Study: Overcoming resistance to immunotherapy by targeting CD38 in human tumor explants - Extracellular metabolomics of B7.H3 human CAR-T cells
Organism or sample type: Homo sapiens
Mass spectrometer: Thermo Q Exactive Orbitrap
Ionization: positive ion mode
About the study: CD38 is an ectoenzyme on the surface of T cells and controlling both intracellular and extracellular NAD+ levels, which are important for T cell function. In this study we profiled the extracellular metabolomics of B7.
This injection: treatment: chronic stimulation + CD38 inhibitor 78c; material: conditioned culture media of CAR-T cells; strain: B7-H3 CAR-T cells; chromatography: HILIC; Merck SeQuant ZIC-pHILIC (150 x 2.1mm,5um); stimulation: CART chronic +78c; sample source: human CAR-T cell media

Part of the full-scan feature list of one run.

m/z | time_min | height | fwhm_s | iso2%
113.035 | 2.64 | 4.4e5 | 9 | -
271.043 | 2.64 | 4.3e5 | 10 | -
197.092 | 2.66 | 1.7e6 | 38 | -
100.076 | 2.66 | 1.5e6 | 28 | -
116.017 | 2.66 | 1.1e6 | 9 | -
110.060 | 2.66 | 6.6e5 | 15 | -
243.106 | 2.66 | 4.3e5 | 17 | -
169.076 | 2.66 | 4.1e5 | 16 | -
174.113 | 2.66 | 4.0e5 | 40 | -
230.066 | 2.66 | 3.7e5 | 14 | -
257.150 | 2.66 | 3.2e5 | 49 | -
168.123 | 2.68 | 2.9e6 | 13 | -
140.082 | 2.68 | 2.6e6 | 5 | -
122.071 | 2.68 | 2.2e6 | 5 | -
110.071 | 2.68 | 2.1e6 | 5 | -
76.039 | 2.68 | 1.6e6 | 24 | -
156.077 | 2.68 | 1.4e6 | 5 | -
152.082 | 2.68 | 1.3e6 | 5 | -
125.082 | 2.68 | 1.1e6 | 5 | -
117.066 | 2.68 | 1.1e6 | 8 | -
173.079 | 2.68 | 1.1e6 | 13 | -
128.082 | 2.68 | 1.0e6 | 5 | -
113.071 | 2.68 | 9.5e5 | 5 | -
158.093 | 2.68 | 9.2e5 | 5 | -
114.066 | 2.68 | 9.2e5 | 8 | -
111.092 | 2.68 | 8.6e5 | 5 | -
157.170 | 2.68 | 8.0e5 | 41 | -
207.124 | 2.68 | 8.0e5 | 27 | -
95.060 | 2.68 | 7.8e5 | 17 | -
178.098 | 2.68 | 7.7e5 | 14 | -
168.077 | 2.68 | 5.9e5 | 6 | -
137.107 | 2.68 | 5.5e5 | 15 | -
148.087 | 2.68 | 5.3e5 | 13 | -
129.066 | 2.68 | 5.2e5 | 6 | -
218.103 | 2.68 | 5.2e5 | 15 | -
107.060 | 2.68 | 4.8e5 | 43 | -
157.072 | 2.68 | 4.7e5 | 19 | -
232.119 | 2.68 | 4.0e5 | 9 | -
192.113 | 2.68 | 3.9e5 | 27 | -
262.129 | 2.68 | 3.7e5 | 29 | -
152.093 | 2.68 | 3.3e5 | 31 | -
218.139 | 2.68 | 3.3e5 | 50 | -
153.066 | 2.70 | 1.3e6 | 21 | -
260.186 | 2.70 | 1.1e6 | 32 | -
266.114 | 2.70 | 8.6e5 | 24 | -
147.055 | 2.70 | 8.3e5 | 9 | -
323.106 | 2.70 | 7.8e5 | 27 | -
139.050 | 2.70 | 7.0e5 | 21 | -
256.082 | 2.70 | 5.9e5 | 16 | -
156.102 | 2.70 | 4.5e5 | 49 | -
89.060 | 2.71 | 9.2e5 | 14 | -
182.045 | 2.71 | 6.6e5 | 22 | -
258.080 | 2.71 | 4.3e5 | 37 | -
202.108 | 2.73 | 2.4e6 | 28 | -
199.144 | 2.73 | 1.1e6 | 17 | -
185.129 | 2.73 | 9.9e5 | 17 | -
146.045 | 2.73 | 9.4e5 | 9 | -
251.103 | 2.75 | 1.4e6 | 21 | -
289.118 | 2.75 | 3.4e5 | 34 | -
170.101 | 2.75 | 3.3e5 | 26 | -
215.103 | 2.77 | 2.6e6 | 16 | -
214.071 | 2.77 | 2.3e6 | 16 | -
298.097 | 2.77 | 1.5e6 | 17 | -
181.109 | 2.77 | 1.1e6 | 20 | -
228.087 | 2.77 | 9.9e5 | 34 | -
206.103 | 2.77 | 6.5e5 | 14 | -
283.092 | 2.77 | 5.8e5 | 16 | -
166.104 | 2.77 | 5.7e5 | 17 | -
138.074 | 2.77 | 4.9e5 | 27 | -
210.076 | 2.77 | 3.8e5 | 23 | -
170.045 | 2.79 | 2.8e6 | 20 | -
188.055 | 2.79 | 2.1e6 | 19 | -
187.060 | 2.79 | 1.1e6 | 20 | -
139.039 | 2.79 | 9.6e5 | 13 | -
86.060 | 2.79 | 8.3e5 | 15 | -
110.024 | 2.79 | 4.6e5 | 20 | -
250.092 | 2.79 | 3.8e5 | 13 | -
154.098 | 2.83 | 3.5e6 | 15 | -
206.066 | 2.83 | 1.2e6 | 13 | -
228.048 | 2.83 | 8.3e5 | 16 | -
221.092 | 2.83 | 7.7e5 | 16 | -
158.070 | 2.83 | 4.8e5 | 20 | -
156.061 | 2.83 | 4.5e5 | 23 | -
269.092 | 2.83 | 3.5e5 | 20 | -
202.180 | 2.85 | 3.2e6 | 20 | -
161.071 | 2.85 | 1.0e6 | 15 | -
138.055 | 2.87 | 2.1e6 | 23 | -
162.103 | 2.87 | 8.3e5 | 16 | -
280.102 | 2.87 | 5.1e5 | 26 | -
243.134 | 2.87 | 3.6e5 | 34 | -
168.138 | 2.89 | 5.4e5 | 97 | -
262.092 | 2.89 | 3.8e5 | 22 | -
232.082 | 2.91 | 2.0e6 | 12 | -
158.118 | 2.91 | 1.8e6 | 15 | -
174.022 | 2.91 | 3.5e5 | 19 | -
157.061 | 2.93 | 1.8e6 | 14 | -
182.093 | 2.93 | 1.4e6 | 17 | -
124.052 | 2.93 | 9.2e5 | 7 | -
128.051 | 2.95 | 3.4e6 | 9 | -
112.087 | 2.95 | 2.8e6 | 5 | -
110.071 | 2.95 | 2.0e6 | 10 | -
195.077 | 2.95 | 1.8e6 | 15 | -
137.082 | 2.95 | 1.6e6 | 6 | -
225.087 | 2.95 | 1.4e6 | 29 | -
226.107 | 2.95 | 1.4e6 | 31 | -
122.071 | 2.95 | 1.2e6 | 5 | -
120.065 | 2.95 | 9.2e5 | 7 | -
113.071 | 2.95 | 8.5e5 | 7 | -
268.129 | 2.95 | 7.9e5 | 49 | -
163.098 | 2.95 | 7.8e5 | 7 | -
170.092 | 2.95 | 7.1e5 | 5 | -
98.071 | 2.95 | 7.0e5 | 7 | -
235.119 | 2.95 | 6.9e5 | 20 | -
244.082 | 2.95 | 6.8e5 | 20 | -
117.066 | 2.95 | 6.4e5 | 7 | -
101.071 | 2.95 | 6.1e5 | 8 | -
138.066 | 2.95 | 6.0e5 | 5 | -
73.076 | 2.95 | 5.9e5 | 6 | -
273.108 | 2.95 | 5.6e5 | 24 | -
168.113 | 2.95 | 5.3e5 | 6 | -
115.087 | 2.95 | 5.1e5 | 7 | -
268.108 | 2.95 | 4.7e5 | 19 | -
252.107 | 2.95 | 4.4e5 | 24 | -
89.071 | 2.95 | 4.2e5 | 8 | -
84.044 | 2.95 | 4.1e5 | 15 | -
295.140 | 2.95 | 3.9e5 | 51 | -
234.134 | 2.95 | 3.8e5 | 7 | -
168.105 | 2.95 | 3.7e5 | 14 | -
217.071 | 2.95 | 3.3e5 | 12 | -
227.066 | 2.97 | 3.2e6 | 17 | -
180.066 | 2.97 | 2.6e6 | 21 | -
146.060 | 2.97 | 2.3e6 | 10 | -
118.065 | 2.97 | 1.5e6 | 27 | -
201.124 | 2.97 | 1.1e6 | 27 | -
127.055 | 2.97 | 8.6e5 | 9 | -
118.050 | 2.97 | 6.9e5 | 9 | -
123.048 | 2.97 | 6.1e5 | 14 | -
248.103 | 2.97 | 5.9e5 | 43 | -
120.048 | 2.97 | 5.1e5 | 9 | -
123.044 | 2.97 | 4.5e5 | 12 | -
279.091 | 2.97 | 4.2e5 | 20 | -
105.034 | 2.99 | 2.1e6 | 21 | -
74.060 | 2.99 | 1.7e6 | 13 | -
314.181 | 2.99 | 1.1e6 | 43 | -
172.006 | 2.99 | 5.5e5 | 16 | -
157.035 | 2.99 | 5.1e5 | 8 | -
84.064 | 2.99 | 3.6e5 | 31 | -
97.076 | 3.00 | 3.5e6 | 3 | -
164.082 | 3.00 | 1.2e6 | 18 | -
237.134 | 3.00 | 4.9e5 | 16 | -
264.134 | 3.00 | 4.5e5 | 18 | -
80.021 | 3.00 | 3.2e5 | 8 | -
119.061 | 3.02 | 2.1e6 | 14 | -
174.055 | 3.02 | 9.7e5 | 17 | -
242.223 | 3.02 | 6.2e5 | 56 | -
80.049 | 3.02 | 6.0e5 | 8 | -
447.120 | 3.02 | 5.5e5 | 14 | -
224.030 | 3.02 | 5.3e5 | 10 | -
272.186 | 3.02 | 4.1e5 | 20 | -
187.054 | 3.02 | 4.1e5 | 21 | -
392.288 | 3.02 | 3.9e5 | 88 | -
164.074 | 3.02 | 3.3e5 | 16 | -
126.074 | 3.04 | 6.8e5 | 12 | -
297.154 | 3.04 | 4.5e5 | 23 | -
435.151 | 3.04 | 4.4e5 | 21 | -
244.095 | 3.06 | 5.3e5 | 14 | -
181.069 | 3.06 | 3.3e5 | 22 | -
123.019 | 3.08 | 1.8e6 | 10 | -
97.040 | 3.08 | 1.0e6 | 5 | -
180.077 | 3.08 | 3.5e5 | 16 | -
215.139 | 3.10 | 2.1e6 | 14 | -
188.080 | 3.10 | 7.7e5 | 20 | -
79.042 | 3.10 | 6.0e5 | 9 | -
312.051 | 3.10 | 4.2e5 | 21 | -
201.087 | 3.12 | 2.0e6 | 18 | 30
228.269 | 3.12 | 1.7e6 | 31 | -
229.155 | 3.12 | 1.3e6 | 16 | -
168.090 | 3.12 | 4.6e5 | 13 | -
139.098 | 3.12 | 4.5e5 | 12 | -
285.087 | 3.12 | 3.8e5 | 18 | -
316.096 | 3.12 | 3.4e5 | 14 | -
181.061 | 3.12 | 3.3e5 | 29 | -
220.108 | 3.14 | 1.6e6 | 18 | -
141.102 | 3.14 | 1.5e6 | 16 | -
290.069 | 3.14 | 1.3e6 | 17 | -
330.166 | 3.14 | 1.0e6 | 25 | -
228.098 | 3.14 | 8.4e5 | 14 | -
211.071 | 3.14 | 6.9e5 | 30 | -
166.090 | 3.14 | 4.7e5 | 3 | -
283.122 | 3.14 | 4.3e5 | 31 | -
162.058 | 3.14 | 3.9e5 | 16 | -
237.087 | 3.14 | 3.8e5 | 34 | -
355.093 | 3.14 | 3.7e5 | 14 | -
176.118 | 3.16 | 6.6e5 | 17 | -
150.058 | 3.16 | 5.5e5 | 13 | -
174.113 | 3.16 | 3.5e5 | 17 | -
160.061 | 3.18 | 2.4e6 | 23 | -
264.108 | 3.18 | 1.6e6 | 18 | -
246.097 | 3.18 | 1.4e6 | 17 | -
247.108 | 3.18 | 1.0e6 | 15 | -
